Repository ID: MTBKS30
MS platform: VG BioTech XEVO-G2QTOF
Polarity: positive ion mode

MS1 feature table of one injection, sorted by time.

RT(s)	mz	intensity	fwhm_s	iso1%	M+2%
596	113.101	1.3e2	5	-	-
596	160.984	1.7e2	1	-	-
596	163.039	2.6e2	7	-	-
596	91.500	1.7e2	3	-	-
596	148.059	1.4e2	5	-	-
597	110.020	2.2e2	4	-	-
597	112.518	2.9e2	6	-	-
599	141.984	2.8e2	3	-	-
599	281.252	2.8e2	3	-	-
599	255.233	2.4e2	4	-	-
599	156.993	1.9e2	3	-	-
599	130.049	1.7e2	6	-	-
599	283.264	2.4e2	5	-	-
599	160.099	1.2e2	5	-	-
599	355.101	1.6e2	4	-	-
599	381.076	1.5e2	3	-	-
599	147.933	1.3e2	3	-	-
600	91.499	2.0e2	1	-	-
600	142.126	1.6e2	1	-	-
600	156.987	1.4e2	3	-	-
600	143.956	1.3e2	5	-	-
600	153.126	1.2e2	2	-	-
600	171.144	1.2e2	4	-	-
600	113.021	1.2e2	5	-	-
600	251.135	1.3e2	2	-	-
600	94.045	1.4e2	2	-	-
600	335.196	1.3e2	1	-	-
601	147.930	2.0e2	3	-	-
601	195.992	1.4e2	6	-	-
601	142.992	1.3e2	4	-	-
601	227.194	1.4e2	2	-	-
601	101.069	1.2e2	3	-	-
601	142.120	2.5e2	3	-	-
601	284.909	2.4e2	3	-	-
601	158.117	1.6e2	2	-	-
601	165.982	1.4e2	3	-	-
601	317.116	3.0e2	1	-	-
602	112.520	3.0e2	2	-	-
602	255.227	1.8e2	3	-	-
603	141.983	3.2e2	1	-	-
603	115.965	1.3e2	2	-	-
603	130.053	1.7e2	1	-	-
603	91.502	2.7e2	2	-	-
603	176.093	1.8e2	1	-	-
603	188.957	1.7e2	2	-	-
603	281.246	1.2e2	3	-	-
603	255.236	1.9e2	3	-	-
604	158.960	1.8e2	3	-	-
604	186.984	3.0e2	3	-	-
604	94.045	2.2e2	2	-	-
604	190.958	1.9e2	3	-	-
604	182.960	1.8e2	5	-	-
604	160.098	1.5e2	8	-	-
604	85.077	1.2e2	3	-	-
604	142.119	2.8e2	2	-	-
604	281.252	1.8e2	5	-	-
604	279.153	1.7e2	2	-	-
605	317.114	2.2e2	2	-	-
605	279.232	1.5e2	4	-	-
605	111.525	2.5e2	3	-	-
605	110.021	1.8e2	2	-	-
605	112.518	2.9e2	4	-	-
605	267.268	1.3e2	1	-	-
606	160.983	2.3e2	2	-	-
606	205.086	1.7e2	2	-	-
606	160.095	1.7e2	6	-	-
606	128.108	1.7e2	8	-	-
606	190.957	1.2e2	4	-	-
606	202.181	1.1e2	2	-	-
606	158.984	1.3e2	2	-	-
607	132.530	1.9e2	2	-	-
607	381.080	1.4e2	4	-	-
607	114.015	1.1e2	6	-	-
607	176.091	1.9e2	3	-	-
607	156.989	3.1e2	9	-	-
607	255.230	1.5e2	4	-	-
608	353.211	1.4e2	3	-	-
608	354.408	1.3e2	3	-	-
608	182.968	1.3e2	2	-	-
609	130.049	3.2e2	2	-	-
609	140.999	2.1e2	3	-	-
609	101.072	1.8e2	9	-	-
609	110.021	1.4e2	3	-	-
609	143.958	1.3e2	3	-	-
609	241.217	1.2e2	4	-	-
609	104.108	1.5e2	4	-	-
609	171.153	1.2e2	5	-	-
610	283.262	3.4e2	8	-	-
610	163.047	1.3e2	2	-	-
610	128.104	1.9e2	3	-	-
610	149.931	1.3e2	4	-	-
610	176.093	2.4e2	2	-	-
610	284.269	1.5e2	2	-	-
610	279.231	1.7e2	1	-	-
610	178.987	1.5e2	5	-	-
611	283.256	3.6e2	3	-	-
611	91.505	2.4e2	5	-	-
611	147.930	2.0e2	4	-	-
611	286.908	1.4e2	1	-	-
611	188.959	2.3e2	4	-	-
611	284.912	1.6e2	6	-	-
611	131.534	2.9e2	6	-	-
611	163.041	2.9e2	2	-	-
611	149.928	1.4e2	1	-	-
611	190.957	2.0e2	2	-	-
611	148.058	1.4e2	1	-	-
611	195.992	1.2e2	2	-	-
611	131.532	2.2e2	3	-	-
611	99.511	1.3e2	2	-	-
611	113.099	1.3e2	1	-	-
612	381.080	1.8e2	4	-	-
612	141.979	1.8e2	2	-	-
612	91.506	2.1e2	2	-	-
612	321.218	1.3e2	1	-	-
612	449.102	1.2e2	2	-	-
612	284.909	2.4e2	2	-	-
612	128.106	2.0e2	5	-	-
612	132.530	1.9e2	3	-	-
612	281.253	1.2e2	3	-	-
613	104.107	1.1e2	2	-	-
613	163.036	3.2e2	1	-	-
613	176.089	2.2e2	4	-	-
613	255.234	2.0e2	3	-	-
613	110.021	1.9e2	4	-	-
613	195.989	1.8e2	1	-	-
613	151.033	1.1e2	1	-	-
613	148.058	1.2e2	1	-	-
614	279.235	1.9e2	1	-	-
614	223.987	3.2e2	9	-	-
614	195.998	1.4e2	4	-	-
614	167.999	1.2e2	2	-	-
614	176.092	1.8e2	4	-	-
615	156.991	3.5e2	9	-	-
616	109.520	1.9e2	2	-	-
616	142.990	1.2e2	4	-	-
616	148.061	2.2e2	2	-	-
616	110.019	2.0e2	1	-	-
616	268.085	1.7e2	4	-	-
616	85.077	1.5e2	1	-	-
616	171.151	1.5e2	3	-	-
616	140.994	2.3e2	8	-	-
616	223.993	1.7e2	1	-	-
616	195.993	1.4e2	3	-	-
616	279.228	1.4e2	4	-	-
616	190.958	1.3e2	2	-	-
617	153.126	1.1e2	5	-	-
617	321.216	1.7e2	5	-	-
617	91.501	2.3e2	3	-	-
617	186.986	2.2e2	2	-	-
617	297.237	1.8e2	2	-	-
617	101.071	1.4e2	4	-	-
617	91.505	2.6e2	6	-	-
617	149.930	1.4e2	5	-	-
617	151.035	1.4e2	7	-	-
618	182.961	2.6e2	3	-	-
618	134.046	1.2e2	3	-	-
618	156.989	1.9e2	5	-	-
619	141.982	2.9e2	4	-	-
619	94.044	2.9e2	3	-	-
619	186.979	2.8e2	4	-	-
619	178.990	1.6e2	5	-	-
620	85.075	2.3e2	3	-	-
620	160.095	2.2e2	6	-	-
620	110.019	1.6e2	3	-	-
620	112.085	1.2e2	2	-	-
620	163.040	2.8e2	7	-	-
620	147.929	2.5e2	3	-	-
620	281.252	1.5e2	4	-	-
620	267.270	1.5e2	4	-	-
620	114.016	1.2e2	1	-	-
621	182.964	1.6e2	5	-	-
621	128.108	1.5e2	2	-	-
621	335.198	1.5e2	1	-	-
621	102.035	1.3e2	4	-	-
621	188.957	2.0e2	2	-	-
621	85.077	1.4e2	1	-	-
622	381.078	1.8e2	1	-	-
622	131.533	2.3e2	4	-	-
622	190.957	1.8e2	4	-	-
622	149.932	1.6e2	2	-	-
622	145.050	1.2e2	1	-	-
623	128.106	2.1e2	3	-	-
623	381.093	1.4e2	2	-	-
623	130.045	1.6e2	2	-	-
623	195.993	1.5e2	4	-	-
624	381.079	2.4e2	2	29	-
624	160.098	2.3e2	4	-	-
624	94.045	1.9e2	3	-	-
624	267.267	1.7e2	2	-	-
624	381.085	1.8e2	2	39	-
624	176.095	1.7e2	2	-	-
625	91.504	2.1e2	2	-	-
625	163.036	2.9e2	6	-	-
625	147.932	1.7e2	5	-	-
625	109.521	1.2e2	1	-	-
626	149.929	1.3e2	3	-	-
626	112.518	3.4e2	3	-	-
626	225.198	1.5e2	3	-	-
626	149.024	1.3e2	4	-	-
626	284.912	2.6e2	9	-	-
626	301.220	1.8e2	2	-	-
626	190.959	1.2e2	1	-	-
626	502.378	1.2e2	1	-	-
627	188.956	1.4e2	3	-	-
627	173.132	3.2e2	3	-	-
627	113.102	1.6e2	4	-	-
627	297.248	1.1e2	4	-	-
627	284.904	2.2e2	2	-	-
627	131.531	1.8e2	6	-	-
627	176.955	1.2e2	4	-	-
628	301.214	3.7e2	1	-	-
628	149.933	1.1e2	5	-	-
628	297.240	1.4e2	3	-	-
628	223.990	3.3e2	7	-	-
628	148.061	2.3e2	6	-	-
628	188.961	1.3e2	4	-	-
628	145.049	1.2e2	3	-	-
628	141.985	3.1e2	2	-	-
628	108.023	1.1e2	3	-	-
628	178.988	1.6e2	4	-	-
628	255.232	1.6e2	5	-	-
630	163.040	3.3e2	6	-	-
630	255.209	2.4e2	4	-	-
630	149.028	1.2e2	3	-	-
630	190.957	1.7e2	5	-	-
630	284.270	1.4e2	3	-	-
630	224.989	1.4e2	1	-	-
631	284.911	2.9e2	5	-	-
631	286.908	2.0e2	1	-	-
631	110.018	1.6e2	2	-	-
631	255.229	1.5e2	1	-	-
631	171.151	1.4e2	1	-	-
631	182.963	2.2e2	3	-	-
631	130.049	2.6e2	2	-	-
632	91.503	1.8e2	1	-	-
632	284.268	2.4e2	5	-	-
632	188.955	2.2e2	2	-	-
632	115.963	1.3e2	7	-	-
632	113.021	1.8e2	2	-	-
633	112.518	3.6e2	3	-	-
633	255.235	1.6e2	2	-	-
633	255.226	1.6e2	2	-	-
633	284.904	1.3e2	3	-	-
633	91.500	1.7e2	1	-	-
633	355.106	1.6e2	1	-	-
633	142.988	1.4e2	1	-	-
634	91.506	2.2e2	2	-	-
634	171.148	1.4e2	2	-	-
634	132.531	1.4e2	3	-	-
635	158.963	1.3e2	2	-	-
635	102.127	1.6e2	2	-	-
635	160.022	1.3e2	1	-	-
635	224.166	2.9e2	3	-	-
635	163.035	2.3e2	3	-	-
635	110.021	2.1e2	2	-	-
636	91.503	2.4e2	1	-	-
636	90.509	3.6e2	4	-	-
636	223.988	3.5e2	6	-	-
636	190.953	1.1e2	1	-	-
636	267.269	2.7e2	6	-	-
636	281.250	1.7e2	5	-	-
636	149.931	1.3e2	6	-	-
636	284.912	2.8e2	2	-	-
636	182.962	1.8e2	4	-	-
637	128.105	1.1e2	2	-	-
637	255.225	1.5e2	2	-	-
638	141.982	2.4e2	3	-	-
638	190.960	1.4e2	4	-	-
638	284.263	1.2e2	2	-	-
638	165.987	1.2e2	1	-	-
638	153.131	1.1e2	3	-	-
638	188.958	2.2e2	5	-	-
638	279.229	1.4e2	6	-	-
638	85.076	2.3e2	1	-	-
638	265.252	1.2e2	3	-	-
639	128.110	1.3e2	2	-	-
639	255.230	2.2e2	4	-	-
640	190.955	1.6e2	4	-	-
640	153.126	1.5e2	2	-	-
640	140.990	1.5e2	3	-	-
641	182.966	1.5e2	3	-	-
641	284.269	1.4e2	1	-	-
641	171.152	1.3e2	5	-	-
641	141.986	2.9e2	4	-	-
641	101.072	2.5e2	1	-	-
641	110.020	2.0e2	5	-	-
641	286.905	2.0e2	3	-	-
641	132.532	1.4e2	1	-	-
641	240.161	1.2e2	4	-	-
642	171.147	1.7e2	7	-	-
642	284.903	1.4e2	2	-	-
642	182.962	1.3e2	3	-	-
643	284.912	3.1e2	8	-	-
643	141.982	2.8e2	4	-	-
643	188.955	1.7e2	2	-	-
643	91.501	3.0e2	2	-	-
643	195.995	1.8e2	1	-	-
643	190.958	1.7e2	5	-	-
643	236.142	1.7e2	2	-	-
643	149.024	1.3e2	3	-	-
643	225.167	1.1e2	2	-	-
643	149.929	2.2e2	1	-	-
643	160.984	1.3e2	1	-	-
644	140.994	2.4e2	3	-	-
644	255.236	1.3e2	1	-	-
644	195.991	1.3e2	1	-	-
644	91.497	1.2e2	2	-	-
644	148.062	2.4e2	1	-	-
644	186.986	1.9e2	2	-	-
644	286.901	1.5e2	3	-	-
644	158.985	1.4e2	2	-	-
644	130.048	1.2e2	3	-	-
644	91.505	3.5e2	5	-	-
644	156.991	2.2e2	5	-	-
644	109.521	1.2e2	2	-	-
645	131.533	3.3e2	2	-	-
645	142.991	1.3e2	3	-	-
645	281.253	1.7e2	1	-	-
645	132.533	1.6e2	3	-	-
645	158.961	1.3e2	3	-	-
645	113.517	1.1e2	2	-	-
645	284.265	1.4e2	2	-	-
646	112.519	3.3e2	4	-	-
646	256.914	1.7e2	3	-	-
646	163.040	1.2e2	3	-	-
646	128.104	1.8e2	2	-	-
646	267.276	2.1e2	1	-	-
647	223.984	1.6e2	3	-	-
647	188.954	1.9e2	3	-	-
648	184.988	2.6e2	2	-	-
648	113.018	1.6e2	2	-	-
648	240.160	1.2e2	2	-	-
648	284.908	2.2e2	2	-	-
648	163.038	1.5e2	4	-	-
648	445.293	1.4e2	5	-	-
648	173.129	1.2e2	2	-	-
649	182.962	1.4e2	3	-	-
649	171.151	2.1e2	1	-	-
649	190.962	1.2e2	3	-	-
651	249.261	2.2e2	3	-	-
651	363.315	1.6e2	4	-	-
651	139.989	2.6e2	3	-	-
651	104.106	2.0e2	5	-	-
651	153.124	1.6e2	4	-	-
651	237.225	1.6e2	7	-	-
651	256.234	1.2e2	10	-	-
652	381.082	2.6e2	7	-	-
652	422.382	1.9e2	3	-	-
652	503.345	1.5e2	1	-	-
652	263.236	2.1e2	4	-	-
652	227.196	2.0e2	2	-	-
652	509.405	1.9e2	6	41	-
652	251.046	1.7e2	3	-	-
652	449.111	1.7e2	2	-	-
652	247.239	1.6e2	4	-	-
652	153.136	1.4e2	5	-	-
652	504.334	1.4e2	3	-	-
652	90.502	1.3e2	4	-	-
652	89.504	1.2e2	11	-	-
653	223.989	3.4e2	6	-	-
653	518.372	1.4e2	6	-	-
653	173.134	1.2e2	2	-	-
653	182.984	1.9e2	4	-	-
653	136.062	1.5e2	13	-	-
653	554.457	1.2e2	2	-	-
654	421.350	3.6e2	3	-	-
654	591.393	3.4e2	8	-	-
654	547.364	3.3e2	3	-	-
654	526.417	3.3e2	2	-	-
654	223.985	2.6e2	9	-	-
654	411.213	2.2e2	5	-	-
654	282.279	2.0e2	9	-	-
654	422.388	2.3e2	4	-	-
654	213.225	2.1e2	4	-	-
654	109.101	2.0e2	3	-	-
654	411.223	1.8e2	10	-	-
654	679.435	1.7e2	8	-	-
654	311.299	1.5e2	4	-	-
654	139.986	1.5e2	8	-	-
654	570.477	1.3e2	4	-	-
654	191.956	1.2e2	3	-	-
654	465.376	3.3e2	9	-	-
654	335.196	1.4e2	4	-	-
654	165.164	1.3e2	3	-	-
654	679.422	1.2e2	2	-	-
655	482.407	3.6e2	3	-	-
655	422.351	2.3e2	7	-	-
655	109.098	1.9e2	2	-	-
655	137.133	1.8e2	13	-	-
655	213.219	1.7e2	8	-	-
655	658.505	1.4e2	4	-	-
655	151.095	1.2e2	10	-	-
655	263.241	1.2e2	4	-	-
655	187.120	1.2e2	4	-	-
655	702.537	1.8e2	6	-	-
655	504.339	1.7e2	4	-	-
655	202.180	1.7e2	7	-	-
655	135.117	1.5e2	5	-	-
655	269.240	1.4e2	5	-	-
656	526.433	3.6e2	6	-	-
